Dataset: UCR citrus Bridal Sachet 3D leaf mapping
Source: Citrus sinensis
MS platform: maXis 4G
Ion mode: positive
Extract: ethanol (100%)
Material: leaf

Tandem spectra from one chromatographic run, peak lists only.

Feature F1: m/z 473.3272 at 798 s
BIG PEAKS (>33%): 133.083 165.093 177.113 359.204 467.290 471.327
MID-SIZE PEAKS (8-33%): 89.060 121.064 135.078 142.940 226.118 233.187 277.205 360.196 411.250 427.277 459.276 462.287

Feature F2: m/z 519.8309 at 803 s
BIG PEAKS (>33%): 89.057 133.083 165.089 190.900 208.912 233.195 277.213 452.782 503.307 508.842 509.343 517.354
MID-SIZE PEAKS (8-33%): 175.092 199.126 276.153 301.712 512.327 519.836

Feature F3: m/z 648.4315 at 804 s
BIG PEAKS (>33%): 277.215 648.432
MID-SIZE PEAKS (8-33%): 87.045 133.085 165.088 177.115 209.119 233.165 252.163 284.812 321.239 481.258 500.296 581.369 582.351 623.429 640.915 645.371

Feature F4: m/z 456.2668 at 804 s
BIG PEAKS (>33%): 456.269
MID-SIZE PEAKS (8-33%): 89.058 233.185 389.214 389.716 445.277 445.795
SMALL PEAKS (<8%): 144.072 147.083 188.103 210.112 235.940 247.140 289.148 298.171 322.138 405.261 453.287

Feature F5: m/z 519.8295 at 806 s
BIG PEAKS (>33%): 89.058 165.086 171.059 177.117 177.143 190.900 210.114 221.135 223.155 349.186 495.260 503.312 508.841 509.362 511.813 517.346
MID-SIZE PEAKS (8-33%): 337.251 348.716

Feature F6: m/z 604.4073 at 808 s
BIG PEAKS (>33%): 604.409
MID-SIZE PEAKS (8-33%): 133.081 147.086 177.110 233.183 277.217 437.229 474.813 537.349 559.353
SMALL PEAKS (<8%): 163.091 164.062 239.167 275.221 433.171 522.312 591.588 602.420

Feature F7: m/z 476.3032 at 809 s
BIG PEAKS (>33%): 89.056 177.107 233.186 459.278 460.280 476.299
MID-SIZE PEAKS (8-33%): 80.948 133.086 134.091 265.176 276.164 311.126 321.204 408.215 410.763 411.729 435.210 467.293

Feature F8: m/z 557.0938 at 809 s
BIG PEAKS (>33%): 554.314 557.094
MID-SIZE PEAKS (8-33%): 277.219 554.376 555.314
SMALL PEAKS (<8%): 80.943 89.060 121.072 158.961 163.901 165.096 177.117 295.892 326.867 493.339 515.363 549.807 553.302

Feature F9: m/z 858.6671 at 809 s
BIG PEAKS (>33%): 283.261 858.669
MID-SIZE PEAKS (8-33%): 284.265 625.386
SMALL PEAKS (<8%): 121.061 147.080 233.189 277.212 801.504

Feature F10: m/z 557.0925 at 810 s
BIG PEAKS (>33%): 557.094
MID-SIZE PEAKS (8-33%): 89.058 233.187 554.318 555.310
SMALL PEAKS (<8%): 113.130 121.059 165.090 177.114 184.886 277.201 277.231 447.256 456.763 457.279 494.293 515.373 536.309

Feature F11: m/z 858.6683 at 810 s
BIG PEAKS (>33%): 283.261 858.666
MID-SIZE PEAKS (8-33%): 284.268
SMALL PEAKS (<8%): 233.192 277.212 625.396 801.495

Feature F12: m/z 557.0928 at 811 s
BIG PEAKS (>33%): 554.318 555.310 557.093
MID-SIZE PEAKS (8-33%): 177.110
SMALL PEAKS (<8%): 133.079 161.091 202.029 211.042 222.142 233.187 253.143 277.217 350.188 447.254 515.351 522.301 552.854 553.306
